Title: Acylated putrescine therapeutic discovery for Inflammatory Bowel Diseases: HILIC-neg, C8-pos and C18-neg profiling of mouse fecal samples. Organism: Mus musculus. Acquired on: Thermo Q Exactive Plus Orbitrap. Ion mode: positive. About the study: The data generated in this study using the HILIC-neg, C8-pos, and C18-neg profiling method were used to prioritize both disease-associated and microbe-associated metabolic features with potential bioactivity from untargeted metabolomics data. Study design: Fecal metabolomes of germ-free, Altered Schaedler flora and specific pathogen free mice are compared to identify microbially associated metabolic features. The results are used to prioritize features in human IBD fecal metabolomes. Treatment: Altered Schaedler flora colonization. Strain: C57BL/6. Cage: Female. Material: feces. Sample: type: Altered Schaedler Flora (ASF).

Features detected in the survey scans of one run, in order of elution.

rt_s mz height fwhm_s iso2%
330 405.297 2.6e5 4 -
330 552.393 2.3e5 6 -
330 753.533 3.3e5 7 -
330 775.546 3.4e5 6 -
330 573.061 3.0e5 6 -
331 523.042 3.6e5 7 -
331 508.367 3.2e5 6 -
331 731.520 3.3e5 6 -
331 710.009 2.6e5 7 -
332 424.282 1.1e6 4 6
332 250.177 5.8e5 5 -
332 793.627 2.5e5 3 -
332 458.399 7.0e5 5 -
332 296.219 6.2e5 7 -
332 288.922 2.3e5 6 -
332 607.457 2.2e5 7 -
332 739.500 8.7e5 6 -
332 709.507 3.8e5 6 -
332 587.401 3.2e5 6 -
332 348.290 2.8e5 4 -
332 697.558 7.5e5 5 12
333 711.574 6.8e5 3 11
333 580.364 9.7e5 4 7
333 253.252 3.4e5 5 -
333 459.402 2.4e5 5 -
333 402.338 2.6e5 5 -
333 665.481 2.3e5 6 -
333 383.255 8.8e5 4 7
333 363.330 7.9e5 5 -
333 376.342 7.6e5 5 -
334 249.185 3.6e5 7 -
334 356.279 3.5e5 4 -
334 494.420 3.7e5 4 -
334 687.494 2.5e5 8 -
335 557.047 2.9e5 5 -
335 463.378 2.9e5 6 -
335 761.482 2.9e5 3 -
335 307.260 5.1e5 3 -
335 393.278 4.7e5 4 -
335 572.368 2.9e5 3 -
335 435.269 2.6e5 2 -
335 557.381 2.3e5 4 -
336 325.211 4.1e5 4 -
336 730.567 3.9e5 5 13
336 412.378 3.7e5 3 -
336 431.169 2.7e5 8 -
336 774.593 2.6e5 4 -
336 327.220 6.8e5 4 -
336 278.245 5.5e5 6 -
336 379.262 5.5e5 5 -
336 374.307 4.7e5 5 -
336 295.194 1.1e6 5 -
337 354.231 2.8e5 4 -
337 313.205 2.6e5 5 -
337 598.432 2.2e5 4 -
337 363.181 1.1e6 5 -
337 573.416 9.0e5 3 -
337 355.215 8.5e5 5 -
337 642.514 7.6e5 4 9
337 686.541 5.7e5 4 -
337 341.200 4.8e5 4 -
337 377.197 4.2e5 5 -
337 641.403 3.8e5 5 -
337 635.386 2.8e5 4 -
337 851.638 2.6e5 3 -
337 369.199 2.4e5 4 -
337 845.621 2.4e5 3 -
337 491.292 9.0e5 3 -
337 324.289 8.4e5 3 -
337 329.245 6.1e5 3 -
337 351.227 5.1e5 3 -
337 350.305 4.8e5 4 -
337 577.732 3.9e5 6 -
337 421.253 3.8e5 4 -
337 599.492 3.5e5 4 -
337 371.315 3.3e5 4 -
337 393.297 3.1e5 4 -
338 598.488 9.2e5 4 -
338 328.321 3.8e5 4 -
338 513.274 3.5e5 3 -
339 377.268 8.8e5 8 -
339 419.352 4.5e5 6 -
339 492.323 2.4e5 4 -
339 510.436 1.1e6 4 5
339 554.462 1.1e6 5 9
339 466.410 1.1e6 4 -
339 266.172 1.0e6 9 -
339 577.398 5.1e5 6 -
339 243.215 4.3e5 5 -
339 436.378 2.4e5 4 -
339 238.067 3.5e5 23 -
340 450.394 3.3e5 4 -
340 317.305 9.1e5 4 -
340 422.384 8.0e5 4 -
340 362.303 4.8e5 5 -
340 256.227 3.6e5 5 -
340 334.331 3.6e5 4 -
340 243.195 3.5e5 6 -
340 771.645 3.4e5 2 -
340 361.331 2.7e5 3 -
